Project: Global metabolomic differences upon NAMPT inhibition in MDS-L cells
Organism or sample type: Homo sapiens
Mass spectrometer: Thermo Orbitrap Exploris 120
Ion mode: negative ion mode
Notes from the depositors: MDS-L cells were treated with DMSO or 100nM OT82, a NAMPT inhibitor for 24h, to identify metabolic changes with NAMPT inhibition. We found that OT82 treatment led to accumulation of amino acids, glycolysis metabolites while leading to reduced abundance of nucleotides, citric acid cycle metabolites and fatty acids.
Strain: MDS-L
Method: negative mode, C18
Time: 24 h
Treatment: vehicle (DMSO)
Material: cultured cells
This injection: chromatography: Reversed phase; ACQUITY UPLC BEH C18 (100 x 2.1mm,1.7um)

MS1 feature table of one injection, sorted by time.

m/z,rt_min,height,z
313.114,1.96,1.3e5,-
399.203,1.96,9.6e4,-
251.129,1.96,5.2e4,-
201.906,1.96,5.0e4,-
385.046,1.96,5.0e4,-
168.030,1.96,2.7e5,-
413.182,1.96,1.0e5,-
369.155,1.96,8.2e4,-
355.140,1.96,8.0e4,-
238.098,1.96,6.9e4,-
457.208,1.96,6.4e4,-
337.166,1.96,5.1e4,-
165.092,1.96,5.0e4,-
169.087,1.97,1.4e5,-
341.161,1.97,1.2e5,-
359.207,1.97,1.0e5,-
277.181,1.97,7.8e4,-
122.025,1.97,5.8e4,-
117.020,1.97,5.6e4,-
223.098,1.97,5.1e4,-
361.165,1.97,3.9e4,-
335.190,1.97,3.8e5,-
393.172,1.97,3.3e5,1
339.145,1.97,2.2e5,1
337.184,1.97,1.3e5,-
385.187,1.97,1.2e5,-
253.075,1.97,8.2e4,-
385.140,1.97,7.3e4,-
405.213,1.97,7.1e4,-
183.013,1.97,6.8e4,-
371.084,1.97,6.8e4,-
323.150,1.97,6.5e4,-
475.174,1.97,5.6e4,-
348.093,1.97,5.4e4,-
331.213,1.97,5.3e4,-
333.192,1.97,5.2e4,-
301.202,1.97,5.2e4,-
275.072,1.97,4.9e4,-
95.025,1.97,4.6e4,-
342.178,1.97,4.2e4,-
367.176,1.97,4.1e4,-
373.241,1.97,3.4e4,-
421.227,1.97,3.5e5,-
383.143,1.97,2.3e5,-
480.310,1.97,1.6e5,-
357.192,1.97,1.3e5,-
355.176,1.97,9.7e4,-
427.197,1.97,7.3e4,-
473.239,1.97,7.3e4,-
279.124,1.97,6.3e4,-
473.276,1.97,5.2e4,-
441.253,1.98,3.1e5,1
323.190,1.98,1.7e5,-
287.186,1.98,8.6e4,-
410.162,1.98,6.5e4,-
362.109,1.98,6.1e4,-
433.208,1.98,5.4e4,-
487.219,1.98,5.1e4,-
292.104,1.98,5.0e4,-
334.115,1.98,4.9e4,-
367.168,1.98,4.2e4,-
417.249,1.98,4.1e4,-
473.403,1.98,1.8e5,-
485.279,1.98,1.5e5,-
136.863,1.98,1.2e5,-
155.108,1.98,1.2e5,-
345.192,1.98,8.0e4,-
311.150,1.98,7.7e4,-
403.234,1.98,6.6e4,-
191.108,1.98,6.4e4,-
150.002,1.99,1.6e5,-
459.224,1.99,8.9e4,-
449.276,1.99,7.4e4,-
281.139,1.99,7.4e4,-
169.834,1.99,6.9e4,-
463.291,1.99,5.9e4,-
443.229,1.99,5.6e4,-
441.213,1.99,5.5e4,-
134.047,1.99,5.1e4,-
407.187,1.99,2.2e5,-
371.171,1.99,1.7e5,-
415.197,1.99,1.4e5,1
497.129,1.99,1.1e5,-
580.362,1.99,1.1e5,-
415.234,1.99,9.9e4,-
295.086,1.99,9.9e4,-
348.130,1.99,5.6e4,-
213.077,1.99,5.4e4,-
653.301,2.00,1.5e5,-
397.158,2.00,1.3e5,-
167.837,2.00,8.2e4,-
236.105,2.00,8.1e4,-
376.125,2.00,6.3e4,-
221.155,2.00,5.6e4,-
295.155,2.00,5.6e4,-
599.320,2.00,2.8e5,1
421.203,2.00,9.0e4,-
95.025,2.00,6.3e4,-
182.955,2.00,5.3e4,-
463.265,2.01,1.9e5,-
412.299,2.01,8.1e4,-
291.160,2.01,7.9e4,-
397.187,2.01,6.3e4,-
275.114,2.01,4.0e4,-
223.798,2.01,3.5e5,-
669.297,2.01,1.7e5,-
387.239,2.01,9.5e4,-
404.156,2.01,8.4e4,-
248.080,2.01,6.7e4,-
471.224,2.01,6.3e4,-
217.108,2.01,4.6e4,-
366.222,2.01,3.2e5,-
136.863,2.01,1.4e5,-
191.071,2.01,8.0e4,-
315.064,2.01,6.9e4,-
485.239,2.01,5.4e4,-
452.278,2.01,4.5e4,-
381.232,2.02,3.9e5,-
225.796,2.02,2.0e5,-
353.215,2.02,1.8e5,-
214.833,2.02,1.7e5,-
152.035,2.02,1.7e5,-
435.252,2.02,7.7e4,-
171.139,2.02,6.1e4,-
118.016,2.02,4.9e4,-
243.160,2.02,4.6e4,-
361.150,2.02,3.6e4,-
363.221,2.02,3.2e5,-
212.835,2.02,1.9e5,-
251.060,2.02,1.4e5,-
390.141,2.02,1.0e5,-
175.076,2.02,9.7e4,-
524.299,2.02,9.5e4,-
481.246,2.02,7.2e4,-
269.070,2.02,7.0e4,-
447.170,2.02,6.0e4,-
483.317,2.02,5.7e4,-
475.254,2.02,5.6e4,-
528.309,2.02,5.0e4,-
321.211,2.03,2.1e5,-
425.258,2.03,1.9e5,-
75.009,2.03,6.7e4,-
238.877,2.03,6.0e4,-
852.576,2.03,3.6e4,-
163.076,2.03,3.4e5,-
437.347,2.03,1.4e5,-
413.218,2.03,9.4e4,-
305.082,2.03,9.1e4,-
470.287,2.03,6.2e4,-
503.108,2.03,5.7e4,-
157.051,2.03,5.6e4,-
405.250,2.03,4.9e4,-
435.242,2.03,4.4e4,-
390.177,2.03,3.6e4,-
221.801,2.04,3.1e5,-
216.830,2.04,6.5e4,-
105.955,2.04,6.3e4,-
129.976,2.04,4.8e4,-
513.310,2.04,8.0e4,-
156.912,2.04,7.5e4,-
329.197,2.04,7.3e4,-
747.566,2.04,7.1e4,-
104.954,2.04,4.9e4,-
833.517,2.04,4.7e4,-
371.084,2.04,4.6e4,-
460.182,2.04,4.5e4,-
208.062,2.05,2.6e5,-
180.957,2.05,1.0e5,-
457.245,2.05,9.5e4,-
871.691,2.05,8.6e4,1
395.247,2.05,7.8e4,-
384.175,2.05,5.4e4,-
469.245,2.05,5.1e4,-
367.099,2.05,4.4e4,-
435.224,2.05,4.3e4,-
149.945,2.05,1.4e5,-
136.863,2.05,1.4e5,-
297.047,2.05,1.1e5,-
177.056,2.05,1.0e5,-
389.237,2.05,9.1e4,-
403.270,2.05,6.7e4,-
183.103,2.05,6.2e4,-
385.223,2.05,5.3e4,-
273.171,2.05,5.1e4,-
223.028,2.05,4.9e4,-
243.087,2.05,4.7e4,-
329.233,2.06,2.3e5,-
813.548,2.06,8.5e4,-
782.497,2.06,8.0e4,-
245.845,2.06,8.0e4,-
116.934,2.06,6.9e4,-
492.346,2.06,4.7e4,-
345.228,2.06,4.5e4,-
229.181,2.06,3.0e5,1
761.517,2.06,2.4e5,-
422.328,2.06,2.2e5,-
841.580,2.06,1.8e5,-
478.294,2.06,1.3e5,-
371.226,2.06,7.9e4,-
767.542,2.06,7.8e4,-
